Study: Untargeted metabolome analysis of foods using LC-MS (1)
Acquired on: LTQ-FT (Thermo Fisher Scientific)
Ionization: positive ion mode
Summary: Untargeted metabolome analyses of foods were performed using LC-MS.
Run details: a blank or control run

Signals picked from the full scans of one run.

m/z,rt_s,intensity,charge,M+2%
502.258,6292,4.7e3,-,-
860.167,6292,4.3e3,-,-
859.167,6292,4.2e3,-,-
801.163,6292,3.0e3,-,-
374.254,6292,2.9e3,-,-
394.641,6293,5.9e3,-,-
552.496,6293,5.4e3,-,-
694.497,6293,4.5e3,-,-
424.989,6295,6.3e3,-,-
646.204,6295,5.1e3,-,-
460.403,6295,4.8e3,-,-
745.535,6295,3.3e3,-,-
422.384,6295,2.9e3,-,-
649.125,6297,6.5e3,1,-
518.835,6297,5.9e3,-,-
371.101,6297,3.9e3,-,-
635.147,6297,3.8e3,-,-
841.122,6297,3.8e3,-,-
394.616,6299,5.7e3,-,-
675.748,6309,6.4e3,-,-
395.220,6309,5.6e3,-,-
354.932,6309,5.2e3,-,-
239.081,6309,5.0e3,-,-
535.838,6309,4.6e3,-,-
504.119,6309,3.6e3,-,-
331.107,6309,3.4e3,-,-
552.456,6309,3.3e3,-,-
397.867,6309,3.0e3,-,-
280.108,6309,2.9e3,-,-
561.192,6311,6.8e3,-,-
394.631,6311,6.7e3,-,-
677.021,6311,6.6e3,-,-
847.066,6311,6.0e3,-,-
481.131,6311,5.9e3,-,-
480.300,6311,5.9e3,-,-
460.402,6311,5.5e3,-,-
839.156,6311,5.3e3,-,-
846.069,6311,5.2e3,-,-
563.833,6311,4.8e3,-,-
195.088,6311,4.8e3,-,-
